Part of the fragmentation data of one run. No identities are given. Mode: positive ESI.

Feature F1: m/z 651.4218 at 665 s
649.4591[50]
515.9066[32]
460.3451[37]
447.8992[60]
430.9225[29]
419.3253[36]
362.9331[63]
243.9391[36]
228.1657[33]
227.1583[44]
226.9515[100]
217.1057[81]
138.1431[30]
119.0861[29]

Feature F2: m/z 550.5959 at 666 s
547.5850[63]
516.7900[60]
503.2500[89]
492.5598[100]
481.2627[98]
296.2878[63]
283.3312[63]
282.3183[98]
268.2943[82]
247.1407[79]
239.0849[65]
214.1612[72]
152.9893[60]
130.1563[59]

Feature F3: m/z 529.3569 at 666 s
527.2914[39]
526.5529[42]
526.3408[40]
526.2877[36]
497.7904[22]
491.3265[28]
469.3260[26]
459.4183[33]
455.3126[34]
226.9513[100]
223.1296[45]
218.1091[22]
191.9289[24]
158.9619[27]

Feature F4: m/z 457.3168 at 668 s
455.5035[3]
455.3139[100]
454.5280[4]
346.2184[19]
345.2181[55]
233.0913[21]
120.9663[8]

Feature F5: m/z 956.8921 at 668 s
954.6682[7]
906.5148[6]
719.8668[8]
694.3700[6]
651.8536[8]
523.6007[53]
522.5953[100]
496.5708[10]
495.5712[7]
494.5673[20]
455.3157[6]
438.1898[7]
311.9279[9]
226.9511[16]

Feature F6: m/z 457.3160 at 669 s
455.5034[4]
455.3117[100]
454.4954[4]
346.2194[7]
345.2182[17]
315.1592[3]
233.0895[6]
120.9664[4]

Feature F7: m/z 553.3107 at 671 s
551.6301[23]
551.3560[23]
550.6295[26]
499.2934[8]
498.2806[43]
497.3659[5]
497.2792[100]
486.9135[5]
442.2177[8]
441.8837[5]
430.9201[5]
327.2266[5]
186.0868[5]
122.0999[5]

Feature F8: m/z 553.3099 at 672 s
551.6300[9]
551.3527[21]
550.6265[10]
498.2821[34]
497.2788[100]
469.9249[3]
442.2107[3]
441.2147[9]
386.1494[7]
385.1552[4]
325.2531[3]
235.0561[3]
217.0997[6]
121.1047[3]

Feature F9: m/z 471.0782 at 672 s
469.3900[18]
469.3279[100]
315.1606[12]
306.1768[11]
287.0294[11]
268.8589[10]
265.9621[20]
251.0507[17]
184.8944[14]
173.1169[19]
172.1154[54]
169.1925[11]
117.0559[11]
116.0558[11]

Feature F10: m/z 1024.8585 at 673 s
997.4297[6]
902.9062[6]
668.8676[9]
634.8830[7]
595.5036[11]
566.9020[7]
495.5682[36]
494.5659[100]
466.5326[6]
455.3051[8]
436.2304[7]
430.9213[8]
362.9231[11]
158.9627[11]

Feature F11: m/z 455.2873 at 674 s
453.5253[55]
453.2877[85]
453.2397[57]
452.5214[100]
421.7754[46]
415.2917[42]
413.3196[48]
386.2419[46]
374.2391[46]
369.2678[44]
329.1686[50]
315.1531[54]
268.1581[38]
158.9630[42]

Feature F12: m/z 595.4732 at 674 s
593.4698[23]
593.3458[25]
525.2872[43]
498.2788[34]
497.2746[100]
492.5484[26]
317.2095[64]
311.9372[23]
253.1309[23]
226.9501[35]
184.8917[33]
161.1087[23]
158.9632[21]
107.9686[22]

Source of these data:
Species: Cyanobacteria
Instrument: maXis
Study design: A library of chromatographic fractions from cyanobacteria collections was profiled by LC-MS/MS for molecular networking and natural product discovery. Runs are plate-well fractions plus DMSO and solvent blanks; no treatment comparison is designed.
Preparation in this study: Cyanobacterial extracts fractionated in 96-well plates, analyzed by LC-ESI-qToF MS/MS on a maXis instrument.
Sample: method: LC-ESI-qToF MS/MS, maXis
Dataset: Cyanobacteria
